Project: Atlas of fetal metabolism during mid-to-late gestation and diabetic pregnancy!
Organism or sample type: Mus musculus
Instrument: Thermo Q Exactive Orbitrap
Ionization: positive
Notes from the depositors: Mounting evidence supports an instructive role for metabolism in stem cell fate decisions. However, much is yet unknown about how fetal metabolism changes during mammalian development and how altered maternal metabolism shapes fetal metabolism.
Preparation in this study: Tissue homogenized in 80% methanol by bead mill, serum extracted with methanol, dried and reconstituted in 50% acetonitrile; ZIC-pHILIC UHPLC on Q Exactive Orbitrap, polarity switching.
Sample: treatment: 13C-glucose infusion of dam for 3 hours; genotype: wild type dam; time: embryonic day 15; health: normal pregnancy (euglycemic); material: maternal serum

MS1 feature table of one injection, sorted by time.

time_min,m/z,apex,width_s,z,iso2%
4.76,193.0942,1.5e5,68,-,-
4.76,150.1059,1.3e5,19,-,-
4.76,269.0870,1.3e5,37,-,-
4.76,399.0177,8.4e4,46,-,-
4.76,193.1542,7.7e4,22,-,-
4.76,132.0915,7.5e4,34,-,-
4.76,192.0965,7.4e4,40,-,-
4.76,291.0689,6.7e4,25,-,-
4.76,227.0420,5.8e4,24,-,-
4.76,176.1276,4.3e4,58,-,-
4.76,766.2268,3.5e4,21,-,-
4.76,83.0607,3.1e4,25,-,-
4.76,334.0919,2.2e4,28,-,-
4.76,191.1020,2.1e4,15,-,-
4.81,118.0785,2.7e5,22,-,-
4.81,118.0957,2.3e5,34,-,-
4.81,361.1446,1.5e5,43,-,-
4.81,204.1972,1.4e5,31,-,-
4.81,130.0496,1.2e5,49,-,-
4.81,338.1365,1.2e5,18,-,-
4.81,204.1434,5.9e4,34,-,-
4.81,119.1029,5.7e4,28,-,-
4.81,388.1884,5.0e4,15,-,-
4.81,339.1399,4.5e4,15,-,-
4.81,190.0818,3.7e4,43,-,-
4.81,214.0780,3.2e4,19,-,-
4.81,340.1435,2.7e4,12,-,-
4.86,118.1035,3.0e5,18,-,-
4.86,118.0945,1.9e5,28,-,-
4.86,104.0530,1.8e5,27,-,-
4.86,150.0088,1.6e5,31,-,-
4.86,150.0373,1.4e5,31,-,-
4.86,150.0785,1.3e5,43,-,-
4.86,150.0641,9.3e4,37,-,-
4.86,204.2023,9.3e4,15,-,-
4.86,132.1231,7.2e4,18,-,-
4.86,674.2106,2.9e4,49,-,-
4.91,375.2011,7.5e4,21,-,-
4.91,765.2247,7.0e4,27,-,-
4.91,172.0598,5.1e4,43,-,-
4.91,354.1468,4.9e4,18,-,-
4.91,151.0550,4.2e4,40,-,-
4.91,150.0459,3.2e4,18,-,-
4.91,174.1483,2.6e4,15,-,-
4.96,341.1343,3.1e5,24,1,-
4.96,393.1753,1.6e5,21,1,25
4.96,431.1671,1.2e5,15,-,-
4.96,205.0864,1.0e5,28,-,-
4.96,473.1761,7.7e4,24,-,-
4.96,249.0601,7.3e4,18,-,-
4.96,150.1083,6.3e4,30,-,-
4.96,119.0160,6.2e4,25,-,-
4.96,205.0885,6.0e4,28,-,-
4.96,205.1365,4.0e4,36,-,-
4.96,118.1098,3.5e4,31,-,-
4.96,155.0445,3.5e4,40,-,-
4.96,106.0863,2.7e4,108,-,-
4.96,174.1233,2.6e4,15,-,-
4.96,208.1898,2.4e4,18,-,-
4.96,74.0235,2.0e4,31,-,-
5.01,144.0804,2.1e5,30,1,-
5.01,118.0655,1.6e5,27,-,-
5.01,159.0912,1.6e5,25,-,-
5.01,118.1046,1.3e5,12,-,-
5.01,820.2639,1.0e5,18,1,-
5.01,213.1225,1.0e5,87,-,-
5.01,170.0595,9.6e4,30,-,-
5.01,173.1280,6.0e4,49,-,-
5.01,138.0365,5.5e4,22,-,-
5.01,130.0643,4.8e4,18,-,-
5.01,136.0422,4.4e4,31,-,-
5.01,143.0722,3.6e4,27,-,-
5.01,134.1001,3.4e4,18,-,-
5.05,205.1722,1.0e5,21,-,-
5.05,218.1127,8.3e4,31,-,-
5.05,206.0940,7.5e4,30,-,-
5.05,443.2270,6.0e4,27,-,-
5.05,308.1591,5.6e4,24,-,-
5.05,278.1698,4.8e4,19,-,-
5.05,188.0021,4.7e4,25,-,-
5.05,205.1094,4.0e4,12,-,-
5.05,134.0758,3.6e4,24,-,-
5.05,351.1649,3.6e4,12,-,-
5.05,134.1580,3.0e4,31,-,-
5.05,188.1367,2.7e4,25,-,-
5.05,434.3326,2.6e4,37,-,-
5.05,219.1161,2.5e4,12,-,-
5.05,160.0753,2.2e4,15,-,-
5.05,654.3288,2.1e4,18,-,-
5.11,297.2891,2.1e4,25,-,-
5.11,422.2017,1.8e4,12,-,-
5.16,129.0657,9.9e4,34,-,-
5.16,327.0066,7.6e4,56,-,-
5.16,201.0866,5.9e4,37,-,-
5.16,353.1906,5.5e4,28,-,-
5.16,426.1851,5.1e4,22,-,-
5.16,138.0718,5.0e4,31,-,-
5.16,201.0188,4.7e4,12,-,-
5.16,427.1223,4.2e4,22,-,-
5.16,134.1337,3.7e4,34,-,-
5.16,205.0811,3.1e4,37,-,-
5.16,587.0914,3.0e4,19,-,-
5.16,180.1589,2.2e4,59,-,-
5.16,232.1172,2.0e4,19,-,-
5.21,261.0836,1.8e5,22,-,-
5.21,159.0759,1.5e5,31,-,-
5.21,261.1435,1.5e5,37,1,-
5.21,157.0603,9.9e4,28,-,-
5.21,132.0865,8.0e4,19,-,-
5.21,483.1177,7.8e4,22,-,-
5.21,410.1224,7.8e4,15,-,-
5.21,200.9751,7.1e4,18,-,-
5.21,295.1277,6.6e4,28,-,-
5.21,301.0102,6.6e4,40,-,-
5.21,613.1709,6.0e4,18,-,-
5.21,509.1139,5.0e4,22,-,-
5.21,543.2323,4.6e4,15,-,-
5.21,509.0405,4.4e4,18,-,-
5.21,150.0395,3.8e4,15,-,-
5.21,656.1459,3.6e4,31,-,-
5.21,342.2009,3.3e4,52,-,-
5.21,430.0665,3.3e4,12,-,-
5.21,101.0598,3.2e4,18,-,-
5.21,616.2270,3.1e4,12,-,-
5.21,538.0936,3.0e4,37,-,-
5.21,182.0477,2.9e4,25,-,-
5.21,189.1129,2.8e4,138,-,-
5.21,380.1298,2.8e4,18,-,-
5.21,571.0574,2.7e4,25,-,-
5.21,224.1849,2.3e4,109,-,-
5.21,138.0381,2.2e4,18,-,-
5.21,325.1592,2.1e4,28,-,-
5.21,132.1130,2.1e4,15,-,-
5.27,816.2186,2.0e5,27,1,13
5.27,118.0507,1.7e5,12,-,-
5.27,315.1571,1.7e5,40,-,-
5.27,147.1123,1.6e5,40,-,-
5.27,239.0072,1.4e5,34,-,-
5.27,371.1564,1.1e5,25,-,-
5.27,455.1787,1.0e5,27,-,-
5.27,838.2009,1.0e5,37,1,-
5.27,279.0285,9.4e4,21,-,-
5.27,623.1220,7.1e4,15,-,-
5.27,501.0544,5.2e4,18,-,-
5.27,409.0817,5.2e4,15,-,-
5.27,631.1079,5.0e4,18,-,-
5.27,439.0512,4.6e4,25,-,-
5.27,653.0895,3.9e4,18,-,-
5.27,301.1494,2.9e4,15,-,-
5.27,382.0914,2.9e4,18,-,-
5.27,322.0513,2.8e4,37,-,-
5.27,512.0975,2.5e4,28,-,-
5.27,461.0331,2.4e4,27,-,-
5.27,165.0306,2.2e4,18,-,-
5.27,142.0858,2.2e4,40,-,-
5.32,188.1275,2.2e5,31,1,-
5.32,348.1404,1.8e5,18,-,-
5.32,645.1039,1.2e5,25,-,-
5.32,431.0631,9.4e4,25,-,-
5.32,306.1647,8.5e4,18,-,-
5.32,487.1766,8.2e4,24,-,-
5.32,119.0701,5.3e4,31,-,-
5.32,527.0510,4.8e4,31,-,-
5.32,614.1783,4.3e4,59,-,-
5.32,150.0107,4.1e4,21,-,-
5.32,104.0821,3.8e4,31,-,-
5.32,205.0213,3.6e4,21,-,-
5.32,104.0988,3.3e4,21,-,-
5.32,634.1640,2.5e4,15,-,-
5.37,204.0861,1.3e5,37,-,-
5.37,445.0594,1.1e5,37,-,-
5.37,182.1017,8.3e4,28,-,-
5.37,212.1048,7.5e4,56,-,-
5.37,146.0266,6.2e4,138,-,-
5.37,185.1644,4.8e4,31,-,-
5.37,194.0476,4.2e4,53,-,-
5.37,170.0839,3.5e4,18,-,-
5.37,526.1600,3.5e4,12,-,-
5.37,359.1833,3.5e4,24,-,-
5.37,266.0736,3.4e4,59,-,-
5.37,518.1742,2.2e4,12,-,-
5.37,759.5688,1.9e4,21,-,-
5.42,124.0867,2.4e5,37,-,-
5.42,282.1185,1.9e5,28,1,-
5.42,356.2164,1.7e5,24,1,-
5.42,292.1491,1.4e5,21,-,-
5.42,212.0623,1.2e5,21,-,-
5.42,396.1070,1.0e5,21,-,-
5.42,158.0443,9.3e4,24,-,-
5.42,254.1238,8.5e4,18,-,-
5.42,422.1034,7.9e4,24,-,-
5.42,171.0893,6.7e4,34,-,-
5.42,529.2171,4.2e4,18,-,-
5.42,201.0219,3.9e4,37,-,-
5.42,104.0593,3.5e4,28,-,-
5.42,186.0756,3.4e4,34,-,-
5.42,266.1229,2.9e4,24,-,-
5.42,278.1337,2.8e4,15,-,-
5.42,667.0847,2.2e4,28,-,-
5.42,276.1545,2.1e4,15,-,-
5.42,188.0427,1.6e4,25,-,-
5.47,733.2528,2.6e5,28,1,13
5.47,127.0500,2.0e5,25,-,-
5.47,118.0535,2.0e5,28,-,-
5.47,212.1253,7.9e4,35,-,-
5.47,339.1749,7.7e4,24,-,-
5.47,170.0677,6.0e4,21,-,-
5.47,130.0698,5.0e4,18,-,-
5.47,197.0528,4.5e4,28,-,-
5.47,282.1536,4.4e4,18,-,-
5.47,130.1248,4.4e4,22,-,-
5.47,304.1489,4.2e4,18,-,-
5.47,334.1747,3.9e4,15,-,-
5.47,217.1540,3.6e4,40,-,-
5.47,259.0527,3.5e4,21,-,-
5.47,188.1024,3.3e4,28,-,-
5.47,263.1228,2.9e4,28,-,-
5.47,212.0521,2.9e4,34,-,-
5.47,147.0470,2.8e4,19,-,-
5.47,500.2947,2.7e4,18,-,-
5.47,145.0967,2.6e4,25,-,-
5.47,244.1105,2.3e4,12,-,-
5.47,923.4610,2.3e4,44,3,-
5.47,176.0914,2.2e4,68,-,-
5.47,368.2165,2.2e4,15,-,-
5.47,373.1702,2.1e4,15,-,-
5.47,196.0631,2.0e4,22,-,-
5.47,786.5970,2.0e4,40,-,-
5.47,238.1278,1.9e4,28,-,-
5.47,192.0738,1.6e4,28,-,-
5.52,341.1726,2.1e5,18,-,-
5.52,222.0965,1.8e5,37,-,-
5.52,164.0734,8.3e4,18,-,-
5.52,245.0759,6.1e4,25,-,-
5.52,168.0650,4.4e4,50,-,-
5.52,212.0807,4.0e4,75,-,-
5.52,500.0805,4.0e4,18,-,-
5.52,404.9837,3.8e4,50,-,-
5.52,272.0881,3.2e4,12,-,-
5.52,351.1749,2.5e4,12,-,-
5.57,194.1017,1.6e5,25,-,-
5.57,267.0576,1.5e5,28,-,-
5.57,240.1082,1.2e5,22,-,-
5.57,84.0812,6.6e4,25,-,-
5.57,187.1072,5.8e4,19,-,-
5.57,170.0341,4.1e4,40,-,-
5.57,155.0098,3.8e4,25,-,-
5.57,467.0411,2.5e4,34,-,-
5.57,264.1542,2.2e4,22,-,-
5.57,152.1276,2.2e4,59,-,-
5.57,478.1451,2.1e4,19,-,-
5.57,212.0778,2.1e4,19,-,-
5.57,172.0364,1.9e4,12,-,-
5.62,173.0915,1.4e5,47,-,-
5.62,212.0115,1.1e5,47,-,-
5.62,245.0152,6.9e4,53,-,-
5.62,166.0719,6.9e4,25,-,-
5.62,170.1159,6.5e4,37,-,-
5.62,170.0321,5.5e4,31,-,-
5.62,923.5723,4.5e4,44,-,-
5.62,382.1988,2.7e4,16,-,-
5.62,167.0910,2.7e4,19,-,-
5.62,162.0496,1.8e4,16,-,-
5.67,70.0656,2.7e5,10,-,-
5.67,212.0144,7.2e4,44,-,-
5.67,359.1545,4.0e4,22,-,-
5.67,245.1487,3.7e4,32,-,-
5.67,170.1523,3.2e4,25,-,-
5.67,923.3513,2.7e4,28,3,-
5.67,290.1335,2.5e4,22,-,-
5.73,116.0671,3.1e5,25,-,-
5.73,160.0964,2.4e5,47,1,-
5.73,116.0619,1.6e5,29,-,-
5.73,320.1592,1.1e5,19,-,-
5.73,337.1591,4.7e4,38,-,-
5.73,216.1223,3.2e4,41,-,-
5.73,381.1785,2.9e4,19,-,-
5.73,657.2000,2.5e4,74,-,-
5.73,193.1331,2.1e4,62,-,-
5.73,189.1134,1.8e4,25,-,-
5.78,90.0552,2.4e5,10,-,-
5.78,731.2365,1.7e5,25,1,-
5.78,120.0839,1.0e5,22,-,-
5.78,354.2008,7.6e4,25,-,-
5.78,211.1046,7.6e4,25,-,-
5.78,286.1749,7.6e4,32,-,-
5.78,873.5290,6.3e4,51,-,-
5.78,227.1381,5.8e4,32,-,-
5.78,133.0542,5.2e4,16,-,-
5.78,214.1178,3.2e4,19,-,-
5.78,456.1020,3.0e4,53,-,-
5.78,160.0339,2.8e4,16,-,-
5.78,174.1483,2.5e4,32,-,-
5.78,190.0492,1.9e4,22,-,-
5.83,117.0677,2.5e5,25,-,-
5.83,116.0650,1.6e5,25,-,-
5.83,116.0767,1.6e5,32,-,-
5.83,968.4729,1.3e5,54,-,-
5.83,133.0767,1.2e5,38,-,-
5.83,748.2271,1.1e5,32,1,-
5.83,969.0301,8.1e4,29,-,-
5.83,262.1383,6.3e4,25,-,-
5.83,971.5896,5.5e4,44,-,-
5.83,187.1435,4.2e4,19,-,-
5.83,873.9277,3.9e4,60,-,-
5.83,115.0633,3.9e4,32,-,-
5.83,133.0395,3.0e4,32,-,-
5.83,152.0701,2.5e4,29,-,-
5.83,397.3407,2.3e4,16,-,-
5.83,217.1175,2.1e4,19,-,-
5.83,284.2850,1.7e4,22,-,-
5.83,318.1211,1.5e4,16,-,-
5.88,116.0783,1.5e5,22,-,-
5.88,116.0878,1.3e5,19,-,-
5.88,133.0429,1.3e5,29,-,-
5.88,133.0198,1.2e5,22,-,-
5.88,968.8073,1.1e5,51,1,-
5.88,133.1016,9.7e4,25,-,-
5.88,134.0574,8.6e4,32,-,-
5.88,971.3671,7.2e4,44,-,-
5.88,182.0526,6.8e4,28,-,-
5.88,133.0647,6.8e4,19,-,-
5.88,297.1433,5.5e4,19,-,-
5.88,182.0713,5.5e4,16,-,-
5.88,309.1467,4.2e4,22,-,-
5.88,255.1329,3.8e4,25,-,-
5.94,229.1538,2.8e5,32,1,-
5.94,236.1231,1.2e5,44,-,-
5.94,147.0436,1.2e5,25,-,-
5.94,382.1244,1.2e5,22,1,-
5.94,119.0489,8.8e4,25,-,-
5.94,212.1780,6.4e4,53,-,-
5.94,219.1331,6.1e4,41,-,-
5.94,969.1413,5.2e4,44,-,-
5.94,190.1431,4.7e4,28,-,-
5.94,116.0511,4.3e4,25,-,-
5.94,157.0968,3.9e4,54,-,-
5.94,872.0250,2.8e4,38,-,-
5.94,107.8423,1.6e4,29,-,-
5.99,314.1334,2.3e5,25,1,-
5.99,968.6950,1.5e5,32,-,-
5.99,204.0625,1.2e5,38,-,-
5.99,133.0448,1.2e5,19,-,-
5.99,254.1225,1.1e5,28,-,-
5.99,133.1000,1.0e5,10,-,-
5.99,279.0998,1.0e5,28,-,-
5.99,123.0439,1.0e5,28,-,-
5.99,133.0782,9.9e4,16,-,-
5.99,226.0442,9.3e4,28,-,-
5.99,265.1133,9.3e4,22,-,-
5.99,797.2476,9.1e4,28,1,-
5.99,133.0550,7.2e4,22,-,-
5.99,171.0160,6.5e4,28,-,-
5.99,873.3289,6.0e4,44,2,-
5.99,212.1308,5.8e4,25,-,-
5.99,972.5926,4.9e4,41,-,-
5.99,363.1537,4.3e4,19,-,-
5.99,220.0363,4.1e4,19,-,-
5.99,180.0683,4.0e4,28,-,-
5.99,183.0775,2.8e4,32,-,-
5.99,180.0318,2.6e4,59,-,-
5.99,141.1131,1.9e4,19,-,-
6.04,161.0916,2.9e5,28,-,-
6.04,160.0807,1.9e5,13,-,-
6.04,160.1124,1.7e5,25,1,-
6.04,971.0317,1.4e5,41,-,-
6.04,393.1673,1.3e5,38,1,-
6.04,162.1257,9.5e4,22,-,-
6.04,971.7007,9.3e4,19,-,-
6.04,182.1070,7.8e4,35,-,-
6.04,182.0726,6.4e4,32,-,-
6.04,873.4270,5.3e4,38,1,-
6.04,160.1461,4.2e4,22,-,-
6.04,969.9158,3.4e4,38,-,-
6.04,366.1290,2.9e4,32,-,-
6.04,206.0662,2.5e4,28,-,-
6.04,177.0243,2.2e4,22,-,-
6.10,970.2532,3.0e5,47,3,-
6.10,970.1420,1.9e5,47,3,-
6.10,333.1674,1.4e5,25,-,-
6.10,160.1391,1.4e5,19,-,-
6.10,968.2516,1.3e5,25,3,-
6.10,285.0818,9.3e4,28,-,-
6.10,152.0469,8.7e4,349,-,-
6.10,182.1454,7.2e4,25,-,-
6.10,877.2371,6.6e4,25,-,-
6.10,971.4786,5.7e4,51,3,-
6.10,971.9237,5.1e4,60,-,-
6.10,445.1634,3.6e4,35,-,-
6.10,872.1268,3.4e4,41,-,-
6.10,244.0786,3.2e4,84,-,-
6.10,400.1449,3.0e4,13,-,-
6.10,231.0620,3.0e4,16,-,-
6.10,143.1062,2.5e4,38,-,-
6.10,166.1069,2.3e4,57,-,-
6.10,107.8298,2.1e4,28,-,-
6.15,163.1092,1.9e5,22,-,-
6.15,250.0500,1.6e5,60,-,-
6.15,162.1210,1.4e5,25,-,-
6.15,968.3606,1.2e5,32,1,-
